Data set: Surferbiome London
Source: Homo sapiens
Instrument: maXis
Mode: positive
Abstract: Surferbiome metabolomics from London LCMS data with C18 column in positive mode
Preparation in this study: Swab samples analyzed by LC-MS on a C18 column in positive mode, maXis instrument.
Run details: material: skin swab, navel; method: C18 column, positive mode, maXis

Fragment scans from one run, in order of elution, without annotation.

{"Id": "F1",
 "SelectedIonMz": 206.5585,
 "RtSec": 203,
 "mz": [105.038, 123.084, 123.121, 127.079, 129.081, 141.087, 143.999, 147.088, 149.093, 156.149, 160.992, 165.125, 174.092, 179.002, 189.109, 197.013],
 "intensity": [51, 44, 62, 41, 48, 47, 28, 48, 54, 41, 100, 50, 5, 37, 56, 64]}

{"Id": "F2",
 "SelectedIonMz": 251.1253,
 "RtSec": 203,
 "mz": [80.074, 95.053, 105.033, 106.042, 107.082, 109.106, 132.056, 147.115, 151.120, 152.912, 155.107, 169.123, 175.119, 175.153, 190.097, 190.119, 192.106, 194.200, 225.047, 228.090, 233.034, 233.264, 235.169, 236.295, 251.124],
 "intensity": [5, 44, 38, 49, 45, 55, 38, 57, 37, 26, 31, 35, 45, 34, 18, 59, 54, 38, 41, 36, 43, 20, 58, 16, 100]}

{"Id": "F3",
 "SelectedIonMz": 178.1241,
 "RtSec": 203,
 "mz": [89.941, 98.065, 101.983, 112.994, 119.053, 125.987, 136.068, 147.043, 163.133, 167.067, 171.068, 176.036, 178.125],
 "intensity": [16, 15, 30, 29, 42, 29, 27, 25, 21, 30, 32, 24, 100]}

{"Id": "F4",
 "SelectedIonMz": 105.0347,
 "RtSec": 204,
 "mz": [93.027, 105.034],
 "intensity": [10, 100]}

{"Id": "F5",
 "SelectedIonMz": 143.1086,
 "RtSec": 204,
 "mz": [76.002, 84.962, 90.966, 97.971, 102.969, 107.089, 109.097, 125.097, 125.983, 143.108],
 "intensity": [41, 47, 43, 48, 27, 46, 52, 100, 57, 79]}

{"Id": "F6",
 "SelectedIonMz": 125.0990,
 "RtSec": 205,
 "mz": [84.958, 97.058, 120.984],
 "intensity": [100, 60, 85]}

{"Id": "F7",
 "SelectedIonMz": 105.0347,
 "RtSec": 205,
 "mz": [84.960, 88.023, 105.034],
 "intensity": [12, 14, 100]}

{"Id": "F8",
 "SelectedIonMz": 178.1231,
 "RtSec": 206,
 "mz": [95.088, 105.036, 115.008, 119.056, 121.065, 128.955, 132.002, 137.121, 141.095, 143.111, 161.096, 161.985, 166.053, 175.024, 178.126],
 "intensity": [36, 29, 29, 84, 36, 38, 24, 27, 34, 30, 55, 24, 32, 27, 100]}

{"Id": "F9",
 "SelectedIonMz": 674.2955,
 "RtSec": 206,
 "mz": [136.101, 149.061, 149.087, 154.919, 163.076, 164.077, 211.064, 248.125, 267.125, 287.025, 311.105, 316.128, 329.200, 337.000, 337.108, 343.147, 344.167, 360.175, 365.140, 366.153, 383.030, 389.045, 391.008, 452.087, 453.089, 454.965, 459.070, 461.053, 461.194, 461.228, 465.074, 489.932, 492.046, 515.283, 601.047, 636.317],
 "intensity": [18, 36, 17, 15, 100, 38, 19, 15, 16, 20, 17, 16, 15, 16, 44, 30, 33, 19, 52, 15, 18, 15, 17, 17, 19, 15, 16, 20, 21, 15, 17, 15, 20, 15, 16, 20]}

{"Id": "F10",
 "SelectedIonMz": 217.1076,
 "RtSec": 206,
 "mz": [105.034, 106.034, 112.989, 119.003, 155.016, 160.995, 174.998, 179.004, 180.003, 181.088, 181.120, 183.115, 186.046, 194.109, 195.051, 197.016, 199.098, 200.106, 202.113, 215.025, 217.105],
 "intensity": [38, 40, 52, 35, 33, 37, 51, 51, 45, 52, 66, 60, 48, 40, 96, 48, 36, 7, 46, 41, 100]}

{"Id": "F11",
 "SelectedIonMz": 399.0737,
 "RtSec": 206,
 "mz": [123.007, 132.107, 138.123, 149.067, 163.072, 169.059, 181.016, 191.104, 199.067, 211.096, 218.046, 226.122, 241.139, 247.089, 256.963, 261.113, 263.089, 267.083, 270.070, 275.164, 277.080, 281.072, 285.085, 287.915, 289.053, 337.102, 338.109, 364.227, 369.118, 371.084, 377.039, 378.151, 380.851, 390.061, 397.108, 397.326],
 "intensity": [50, 51, 48, 41, 31, 47, 55, 42, 37, 45, 30, 62, 28, 16, 32, 46, 76, 39, 17, 34, 39, 58, 42, 34, 70, 100, 45, 29, 47, 40, 44, 37, 56, 21, 48, 39]}

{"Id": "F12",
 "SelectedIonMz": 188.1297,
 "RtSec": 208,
 "mz": [81.070, 95.086, 105.032, 114.050, 123.082, 125.985, 146.073, 151.076, 152.004, 155.060, 159.925, 164.117, 166.988, 171.107, 172.107, 173.050, 176.102, 178.062],
 "intensity": [65, 58, 100, 37, 47, 92, 46, 70, 38, 48, 43, 38, 48, 44, 58, 41, 65, 42]}

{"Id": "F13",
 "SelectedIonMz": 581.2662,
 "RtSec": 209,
 "mz": [116.937, 160.992, 206.126, 225.829, 265.138, 266.099, 267.105, 267.156, 268.157, 285.061, 292.864, 297.135, 299.122, 315.030, 329.030, 337.108, 337.723, 338.112, 339.112, 340.133, 367.740, 368.156, 373.158, 400.120, 411.005, 416.074, 420.057, 421.142, 434.065, 445.261, 497.258, 521.969, 540.160, 543.183, 555.096, 565.018],
 "intensity": [26, 22, 26, 22, 20, 19, 15, 78, 45, 18, 16, 16, 20, 15, 22, 100, 25, 30, 45, 20, 21, 16, 20, 18, 17, 17, 16, 20, 18, 30, 16, 23, 17, 23, 18, 22]}

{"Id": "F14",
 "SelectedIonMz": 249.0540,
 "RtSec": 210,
 "mz": [98.973, 117.068, 153.090, 161.098, 167.036, 175.219, 183.086, 195.051, 197.036, 198.067, 211.131, 215.019, 225.011, 231.165, 241.043],
 "intensity": [91, 95, 97, 100, 33, 10, 78, 87, 57, 65, 71, 67, 25, 94, 87]}

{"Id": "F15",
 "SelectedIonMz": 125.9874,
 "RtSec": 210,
 "mz": [84.960, 99.081, 102.971, 104.064, 106.994, 107.087, 109.062],
 "intensity": [71, 68, 70, 64, 77, 78, 100]}

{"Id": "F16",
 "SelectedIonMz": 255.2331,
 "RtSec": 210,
 "mz": [75.043, 99.079, 103.072, 105.036, 117.093, 133.089, 137.100, 149.059, 150.064, 157.907, 160.989, 163.076, 174.872, 177.092, 178.999, 179.052, 181.156, 195.101, 197.189, 210.796, 215.211, 219.137, 219.209, 221.157, 225.085, 231.053, 237.112, 237.173, 237.225, 238.080, 238.160, 239.136, 239.256, 240.139, 248.097, 253.059],
 "intensity": [24, 26, 23, 31, 27, 26, 17, 30, 20, 15, 28, 100, 26, 15, 7, 10, 22, 26, 25, 8, 19, 17, 41, 27, 30, 17, 19, 26, 30, 19, 24, 54, 32, 23, 24, 20]}

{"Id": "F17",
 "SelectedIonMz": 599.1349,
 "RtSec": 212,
 "mz": [149.062, 160.987, 163.080, 170.873, 179.007, 226.986, 229.075, 235.160, 239.004, 255.156, 265.153, 267.044, 282.135, 285.165, 287.092, 304.083, 310.050, 337.107, 338.165, 343.055, 359.221, 365.127, 365.194, 371.076, 389.046, 390.033, 391.047, 399.174, 407.062, 408.071, 409.078, 462.124, 541.195, 541.676, 579.043, 585.196],
 "intensity": [23, 53, 30, 34, 46, 23, 22, 29, 27, 25, 25, 23, 33, 29, 36, 29, 32, 25, 25, 36, 23, 23, 24, 25, 29, 27, 26, 24, 100, 23, 26, 26, 24, 23, 30, 37]}

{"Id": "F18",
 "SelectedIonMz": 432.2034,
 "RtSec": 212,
 "mz": [105.034, 118.087, 141.113, 147.100, 149.062, 201.055, 205.043, 213.907, 223.097, 224.141, 225.109, 233.081, 233.110, 235.257, 261.103, 265.101, 277.136, 278.100, 279.115, 282.095, 287.085, 331.020, 334.088, 337.109, 345.069, 345.970, 370.919, 373.062, 377.100, 407.145, 409.077, 430.119],
 "intensity": [44, 31, 29, 41, 31, 8, 30, 16, 27, 34, 31, 100, 36, 16, 26, 36, 30, 27, 33, 36, 38, 4, 42, 38, 28, 18, 22, 29, 28, 22, 29, 26]}

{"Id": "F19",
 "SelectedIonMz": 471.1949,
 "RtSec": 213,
 "mz": [129.049, 132.104, 149.063, 158.145, 160.987, 163.072, 215.056, 227.055, 232.206, 233.079, 234.088, 251.133, 257.078, 261.111, 261.146, 261.170, 262.114, 263.123, 267.047, 277.046, 305.182, 305.373, 330.040, 333.041, 336.033, 337.102, 348.110, 387.998, 401.238, 409.160, 409.225, 433.158, 434.061, 435.109, 439.220, 455.236],
 "intensity": [14, 26, 17, 16, 16, 19, 16, 16, 13, 76, 13, 14, 17, 100, 22, 16, 31, 18, 16, 20, 16, 16, 18, 16, 12, 16, 16, 12, 17, 12, 14, 17, 14, 15, 13, 14]}

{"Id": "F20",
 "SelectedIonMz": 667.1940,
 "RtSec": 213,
 "mz": [123.090, 149.096, 161.000, 199.064, 205.111, 221.121, 231.147, 267.060, 286.950, 291.205, 323.065, 337.065, 337.099, 338.106, 346.184, 351.140, 351.177, 351.226, 353.080, 354.063, 354.118, 355.082, 358.087, 365.988, 375.065, 378.916, 387.235, 432.021, 459.240, 461.026, 469.073, 505.108, 506.288, 595.037, 653.058, 664.358],
 "intensity": [23, 23, 21, 34, 25, 23, 22, 23, 20, 20, 21, 20, 39, 21, 19, 29, 23, 19, 100, 21, 23, 33, 21, 23, 21, 35, 19, 20, 26, 19, 22, 24, 29, 21, 20, 21]}

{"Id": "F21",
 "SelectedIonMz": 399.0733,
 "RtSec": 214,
 "mz": [85.086, 149.062, 187.110, 191.008, 198.030, 211.176, 212.105, 215.026, 239.059, 241.104, 257.004, 286.954, 287.061, 289.096, 295.126, 296.104, 297.052, 297.210, 306.100, 321.113, 327.096, 331.074, 331.157, 337.104, 338.102, 339.105, 339.244, 341.066, 346.025, 346.991, 355.122, 361.091, 397.161],
 "intensity": [51, 11, 34, 39, 27, 28, 28, 34, 35, 24, 38, 25, 34, 26, 35, 31, 22, 9, 35, 8, 11, 28, 11, 100, 21, 30, 11, 25, 36, 21, 15, 40, 30]}

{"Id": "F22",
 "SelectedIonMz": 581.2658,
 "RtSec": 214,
 "mz": [82.035, 83.050, 129.022, 179.028, 233.085, 249.048, 265.145, 266.142, 267.121, 267.156, 268.166, 269.159, 283.141, 290.087, 299.672, 308.997, 337.104, 338.138, 353.087, 365.137, 366.175, 393.219, 397.100, 400.972, 409.065, 415.134, 419.104, 423.127, 445.076, 457.087, 461.300, 470.944, 519.288, 520.054, 524.893, 543.204],
 "intensity": [21, 20, 22, 17, 13, 17, 44, 16, 14, 95, 28, 18, 17, 14, 18, 20, 100, 19, 18, 23, 25, 16, 14, 15, 14, 14, 15, 16, 15, 21, 16, 20, 23, 16, 15, 14]}

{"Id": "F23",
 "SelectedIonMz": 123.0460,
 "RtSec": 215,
 "mz": [79.019, 79.953, 82.022, 88.025, 91.026, 97.029, 100.033, 100.878, 102.038, 105.071, 109.112, 111.039, 123.043],
 "intensity": [45, 14, 62, 54, 100, 43, 53, 10, 49, 68, 9, 93, 36]}

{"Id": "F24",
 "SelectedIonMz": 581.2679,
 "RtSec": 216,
 "mz": [144.064, 159.930, 160.997, 228.057, 229.078, 238.144, 239.069, 261.068, 265.105, 265.146, 266.148, 267.066, 267.128, 267.158, 268.113, 268.159, 282.954, 285.071, 289.218, 307.873, 337.108, 338.105, 339.110, 343.103, 353.132, 365.153, 366.137, 377.050, 386.930, 401.127, 410.111, 448.998, 479.206, 496.983, 522.005, 536.530],
 "intensity": [22, 19, 20, 17, 23, 22, 22, 18, 19, 41, 23, 20, 27, 82, 24, 32, 17, 22, 36, 19, 100, 86, 23, 22, 20, 33, 25, 27, 19, 27, 17, 23, 19, 19, 27, 23]}

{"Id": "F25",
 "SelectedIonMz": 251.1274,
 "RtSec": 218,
 "mz": [97.101, 127.081, 153.086, 162.933, 163.011, 175.224, 187.067, 187.146, 188.142, 189.131, 197.016, 205.120, 207.146, 215.138, 217.108, 224.132, 229.075, 232.073, 235.111, 240.987, 251.128],
 "intensity": [28, 25, 28, 16, 30, 22, 24, 27, 19, 16, 30, 26, 31, 33, 28, 30, 15, 18, 17, 14, 100]}

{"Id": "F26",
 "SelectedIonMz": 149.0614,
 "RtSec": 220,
 "mz": [79.083, 90.932, 90.981, 101.054, 105.035, 105.968, 106.037, 108.990, 125.094, 131.083, 132.020, 138.067, 143.828, 149.061],
 "intensity": [1, 3, 3, 2, 20, 2, 3, 4, 1, 2, 4, 3, 2, 100]}

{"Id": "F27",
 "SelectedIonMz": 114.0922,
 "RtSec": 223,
 "mz": [75.991, 114.093],
 "intensity": [6, 100]}

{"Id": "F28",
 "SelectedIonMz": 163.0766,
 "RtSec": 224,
 "mz": [84.960, 85.042, 105.035, 106.035, 121.975, 127.076, 128.051, 144.002, 145.089, 151.071, 163.077],
 "intensity": [18, 13, 100, 19, 14, 22, 19, 20, 17, 22, 95]}

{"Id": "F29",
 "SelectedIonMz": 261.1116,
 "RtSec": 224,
 "mz": [99.044, 105.033, 144.078, 148.081, 157.980, 164.214, 167.108, 182.133, 183.105, 191.144, 206.255, 210.132, 217.070, 219.098, 221.054, 225.147, 227.166, 237.804, 239.035, 239.066, 239.976, 243.174, 261.111],
 "intensity": [13, 20, 16, 14, 11, 2, 16, 13, 9, 16, 15, 16, 11, 9, 14, 13, 23, 2, 5, 13, 13, 11, 100]}

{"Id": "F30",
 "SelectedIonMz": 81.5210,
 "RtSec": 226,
 "mz": [79.015],
 "intensity": [100]}
